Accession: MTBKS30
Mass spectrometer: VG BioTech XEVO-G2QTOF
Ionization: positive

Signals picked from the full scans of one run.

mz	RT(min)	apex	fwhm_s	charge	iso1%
289.141	12.03	5.4e2	3	-	-
837.554	12.03	4.6e2	1	1	47
573.409	12.03	4.0e2	3	-	-
837.564	12.03	4.2e2	1	1	52
234.962	12.03	4.0e2	1	-	-
661.473	12.03	5.5e2	2	-	-
705.478	12.03	5.0e2	3	-	-
749.532	12.04	6.0e2	0	-	-
349.183	12.04	4.6e2	3	-	-
104.110	12.04	4.2e2	1	-	-
881.583	12.04	3.3e2	2	-	-
124.082	12.04	2.8e2	1	-	-
705.505	12.04	5.0e2	1	-	-
130.160	12.04	4.9e2	1	-	-
354.405	12.04	3.0e2	1	-	-
146.980	12.04	4.9e2	2	-	-
750.530	12.04	2.9e2	2	1	35
705.492	12.05	5.9e2	2	-	-
335.194	12.05	5.2e2	1	-	-
485.358	12.05	4.5e2	2	-	-
367.187	12.05	2.9e2	2	-	-
617.438	12.05	6.4e2	1	-	-
335.199	12.05	6.1e2	1	-	-
793.540	12.05	5.3e2	2	-	-
749.521	12.05	5.2e2	1	1	43
351.188	12.05	4.9e2	1	-	-
254.150	12.05	3.9e2	1	-	-
529.389	12.05	3.3e2	3	-	-
793.531	12.05	3.2e2	2	-	-
661.463	12.06	7.4e2	2	-	-
617.456	12.06	3.1e2	1	-	-
349.176	12.06	6.0e2	4	-	-
130.158	12.06	5.6e2	4	-	-
573.410	12.06	4.6e2	0	-	-
236.141	12.06	4.6e2	2	-	-
234.963	12.06	4.7e2	1	-	-
354.408	12.06	3.5e2	1	-	-
289.136	12.07	6.4e2	1	-	-
102.132	12.07	3.2e2	1	-	-
837.555	12.07	2.9e2	2	-	-
367.183	12.07	3.7e2	3	-	-
236.962	12.07	5.9e2	2	-	-
617.448	12.07	3.2e2	0	1	65
529.380	12.07	4.5e2	1	-	-
349.185	12.07	3.3e2	1	-	-
335.195	12.08	4.9e2	1	-	-
365.173	12.08	3.6e2	1	-	-
254.154	12.08	3.1e2	2	-	-
338.341	12.08	3.6e2	1	-	-
236.153	12.08	2.8e2	1	-	-
705.480	12.09	3.4e2	2	-	-
236.968	12.09	3.6e2	1	-	-
338.344	12.09	3.5e2	1	-	-
428.374	12.09	3.0e2	1	-	-
705.493	12.09	3.0e2	1	-	-
289.142	12.10	6.0e2	1	-	-
102.124	12.10	5.6e2	1	-	-
146.980	12.10	4.6e2	4	-	-
349.176	12.10	4.7e2	1	-	-
245.116	12.11	6.4e2	1	-	-
236.962	12.11	5.6e2	3	-	-
104.109	12.11	3.6e2	1	-	-
365.166	12.11	3.2e2	1	-	-
335.200	12.11	5.6e2	2	1	36
428.383	12.11	3.8e2	1	-	-
472.431	12.11	2.9e2	1	-	-
236.141	12.11	4.6e2	3	-	-
351.193	12.11	3.5e2	2	-	-
171.149	12.12	5.6e2	6	-	-
338.341	12.12	3.5e2	1	-	-
427.387	12.12	7.2e2	2	-	-
245.112	12.12	7.0e2	2	-	-
236.146	12.12	4.7e2	1	-	-
354.407	12.12	3.1e2	1	-	-
472.435	12.13	3.8e2	2	-	-
289.139	12.13	6.2e2	3	-	-
349.179	12.13	4.7e2	4	-	-
367.191	12.13	3.2e2	1	-	-
351.186	12.14	4.0e2	1	-	-
185.116	12.14	2.9e2	2	-	-
202.176	12.14	2.9e2	0	-	-
187.125	12.14	3.0e2	2	-	-
467.340	12.14	2.9e2	1	-	-
224.172	12.15	3.4e2	1	-	-
104.104	12.15	2.9e2	1	-	-
351.195	12.15	3.2e2	2	-	-
367.186	12.16	3.9e2	2	-	-
234.961	12.16	5.2e2	3	-	-
338.347	12.16	4.1e2	1	-	-
254.155	12.16	3.7e2	2	-	-
111.020	12.16	2.8e2	2	-	-
335.205	12.16	4.4e2	1	-	-
254.160	12.17	2.8e2	2	-	-
465.348	12.17	6.1e2	1	-	-
236.957	12.17	4.2e2	0	-	-
153.136	12.18	6.6e2	2	-	-
351.189	12.18	3.1e2	1	-	-
365.162	12.18	3.0e2	1	-	-
367.192	12.19	3.5e2	2	-	-
153.141	12.19	5.0e2	1	-	-
124.091	12.19	3.4e2	1	-	-
289.137	12.19	4.0e2	2	-	-
130.160	12.19	3.1e2	1	-	-
254.155	12.19	3.0e2	1	-	-
236.962	12.19	4.9e2	1	-	-
289.144	12.19	4.6e2	1	-	-
427.373	12.20	4.6e2	1	-	-
171.149	12.20	6.4e2	5	-	-
467.338	12.20	3.2e2	1	-	-
365.170	12.20	2.8e2	1	-	-
254.149	12.20	3.5e2	2	-	-
234.960	12.21	4.4e2	1	-	-
338.341	12.21	3.0e2	1	-	-
466.332	12.21	3.0e2	1	-	-
153.139	12.21	5.3e2	3	-	-
171.146	12.21	4.5e2	3	-	-
130.158	12.22	5.1e2	3	-	-
335.199	12.22	5.8e2	5	-	-
349.176	12.23	7.0e2	1	-	-
351.190	12.23	3.8e2	1	-	-
338.339	12.23	3.1e2	1	-	-
146.980	12.23	3.9e2	2	-	-
365.166	12.23	3.7e2	1	-	-
254.151	12.23	3.2e2	1	-	-
367.191	12.23	5.2e2	1	-	-
104.106	12.24	5.1e2	1	-	-
236.142	12.24	3.8e2	1	-	-
234.961	12.24	5.6e2	2	-	-
236.962	12.24	5.9e2	2	-	-
335.194	12.25	3.6e2	1	-	-
207.156	12.25	2.8e2	0	-	-
351.206	12.25	3.1e2	1	-	-
171.145	12.25	3.6e2	1	-	-
236.966	12.25	2.9e2	1	-	-
465.326	12.26	3.3e2	1	-	-
349.175	12.27	4.0e2	1	-	-
240.159	12.27	3.2e2	2	-	-
225.167	12.27	3.0e2	1	-	-
367.187	12.28	3.2e2	2	-	-
136.021	12.28	2.9e2	3	-	-
338.345	12.28	3.1e2	1	-	-
351.193	12.29	4.0e2	1	-	-
349.174	12.29	4.8e2	1	-	-
236.142	12.29	5.2e2	1	-	-
128.110	12.30	4.6e2	1	-	-
124.090	12.30	4.7e2	1	-	-
153.143	12.30	3.7e2	1	-	-
365.170	12.30	2.9e2	4	-	-
349.178	12.31	4.2e2	2	-	-
202.178	12.31	2.9e2	0	-	-
351.195	12.31	4.0e2	2	-	-
146.980	12.31	5.0e2	4	-	-
236.143	12.32	4.1e2	1	-	-
153.137	12.32	5.8e2	5	-	-
349.174	12.32	4.2e2	1	1	39
234.964	12.32	6.3e2	5	-	-
254.153	12.32	3.4e2	2	-	-
289.139	12.33	5.6e2	3	-	-
240.159	12.33	3.3e2	1	-	-
338.342	12.34	3.0e2	0	-	-
236.142	12.34	4.8e2	1	-	-
153.142	12.34	4.2e2	2	-	-
367.186	12.34	3.9e2	4	-	-
234.957	12.34	3.4e2	1	-	-
189.957	12.34	2.9e2	1	-	-
349.186	12.35	2.9e2	1	-	-
236.145	12.35	4.7e2	3	-	-
349.180	12.35	4.0e2	1	-	-
363.155	12.35	3.3e2	1	-	-
136.022	12.35	2.8e2	1	-	-
170.092	12.35	3.0e2	2	-	-
124.087	12.35	6.6e2	3	-	-
289.139	12.35	4.3e2	1	-	-
225.168	12.35	3.3e2	1	-	-
171.146	12.36	4.6e2	1	-	-
187.125	12.36	2.9e2	2	-	-
335.203	12.36	5.4e2	1	-	-
171.149	12.36	5.8e2	2	-	-
254.161	12.37	2.8e2	1	-	-
130.157	12.37	4.2e2	2	-	-
254.152	12.38	3.6e2	2	-	-
236.962	12.38	5.8e2	1	-	-
338.344	12.38	2.8e2	2	-	-
104.108	12.39	5.2e2	3	-	-
349.176	12.39	4.9e2	2	-	-
354.405	12.39	3.2e2	1	-	-
335.204	12.40	4.5e2	1	-	-
171.149	12.40	4.5e2	2	-	-
240.160	12.40	3.0e2	1	-	-
240.157	12.40	4.2e2	1	-	-
351.199	12.40	3.5e2	1	1	23
236.964	12.41	5.8e2	1	-	-
365.158	12.41	2.8e2	1	-	-
289.151	12.41	4.0e2	1	-	-
351.192	12.41	3.2e2	2	-	-
381.167	12.42	3.0e2	1	-	-
335.195	12.42	5.1e2	1	-	-
100.076	12.42	3.4e2	1	-	-
367.190	12.42	4.1e2	1	-	-
236.143	12.42	3.9e2	2	1	27
